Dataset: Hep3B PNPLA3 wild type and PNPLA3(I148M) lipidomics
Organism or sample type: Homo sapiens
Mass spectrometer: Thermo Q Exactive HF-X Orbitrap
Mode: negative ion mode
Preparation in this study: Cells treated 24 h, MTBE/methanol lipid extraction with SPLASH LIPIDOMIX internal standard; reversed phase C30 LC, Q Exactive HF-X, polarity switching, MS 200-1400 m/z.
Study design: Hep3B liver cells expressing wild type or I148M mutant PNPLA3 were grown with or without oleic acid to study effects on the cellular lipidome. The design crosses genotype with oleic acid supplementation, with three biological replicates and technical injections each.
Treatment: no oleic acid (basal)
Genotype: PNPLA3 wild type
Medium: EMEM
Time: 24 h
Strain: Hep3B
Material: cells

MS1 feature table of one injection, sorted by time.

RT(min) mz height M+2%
20.34 394.8918 4.9e4 -
20.34 231.9852 4.8e4 -
20.36 1432.0232 7.6e4 44
20.36 308.9161 6.8e4 -
20.36 430.9282 6.7e4 -
20.36 1407.0124 4.6e4 -
20.36 581.1381 4.3e4 -
20.36 240.9284 4.0e4 -
20.37 538.9596 1.0e5 -
20.37 470.9721 1.0e5 -
20.37 608.6072 6.3e4 -
20.37 464.9547 5.0e4 -
20.37 498.9161 4.6e4 -
20.39 635.6350 1.2e5 -
20.39 333.9381 8.4e4 -
20.39 582.8806 8.4e4 -
20.39 401.9254 6.9e4 -
20.39 273.9805 6.4e4 -
20.40 611.5618 1.7e5 -
20.40 695.6552 6.4e4 -
20.40 556.8808 6.4e4 -
20.40 572.9245 5.3e4 -
20.40 860.5906 4.4e4 -
20.42 625.5766 4.8e4 -
20.42 368.8895 4.4e4 -
20.43 296.8929 9.2e4 -
20.43 604.8717 7.2e4 -
20.43 578.8691 5.2e4 -
20.45 374.9066 1.3e5 -
20.45 436.9494 8.5e4 -
20.46 639.5931 1.2e5 -
20.46 541.4833 9.1e4 -
20.46 444.8911 4.5e4 -
20.48 446.9058 2.1e5 -
20.48 248.8888 2.0e5 -
20.48 607.6038 1.4e5 -
20.48 248.9844 8.5e4 -
20.48 435.8941 6.4e4 -
20.48 298.9573 5.8e4 -
20.49 306.9190 1.9e5 -
20.49 334.9974 1.8e5 -
20.49 402.9848 1.4e5 -
20.49 430.0690 7.7e4 -
20.49 207.0884 7.3e4 -
20.49 488.8932 5.6e4 -
20.49 520.8868 4.4e4 -
20.49 322.8931 4.2e4 -
20.49 460.9434 4.1e4 -
20.51 332.9219 1.4e5 -
20.51 514.8931 1.3e5 -
20.51 400.9092 1.3e5 -
20.51 265.9507 5.2e4 -
20.51 439.8885 4.9e4 -
20.51 610.5618 4.1e4 -
20.52 522.9144 6.8e4 -
20.52 376.9038 5.6e4 -
20.52 248.9935 5.5e4 -
20.52 472.9171 5.4e4 -
20.52 469.9133 4.1e4 -
20.52 324.9685 4.0e4 -
20.54 588.8977 1.5e5 -
20.54 468.8965 1.0e5 -
20.54 667.6243 8.5e4 -
20.54 367.9607 6.1e4 -
20.54 330.0361 4.5e4 -
20.55 274.9767 2.1e5 -
20.55 442.8941 1.1e5 -
20.55 584.5329 1.0e5 -
20.55 510.8813 8.1e4 -
20.55 280.8984 6.3e4 -
20.55 624.8679 6.0e4 -
20.55 606.9477 5.8e4 -
20.55 540.9053 4.4e4 -
20.55 295.9513 4.1e4 -
20.57 504.9365 3.0e5 -
20.57 499.4356 3.0e5 -
20.57 485.4200 9.6e4 -
20.57 762.6020 7.5e4 -
20.57 736.5850 6.8e4 -
20.57 672.8600 4.2e4 -
20.58 813.5981 2.0e5 19
20.58 737.5806 7.3e4 -
20.58 793.6296 6.5e4 -
20.58 723.6861 4.3e4 -
20.60 859.5878 8.7e4 -
20.60 640.5955 7.4e4 -
20.60 956.8657 7.3e4 -
20.60 410.9516 6.8e4 -
20.60 794.6329 5.5e4 -
20.61 294.9508 2.9e5 -
20.61 735.5819 1.4e5 -
20.61 930.8495 1.0e5 -
20.61 797.6029 9.6e4 -
20.61 364.8799 5.2e4 -
20.61 724.8733 4.7e4 -
20.61 719.5863 4.5e4 -
20.63 656.8853 1.5e5 -
20.63 932.8636 8.4e4 -
20.63 622.6229 7.9e4 -
20.63 248.9317 6.9e4 -
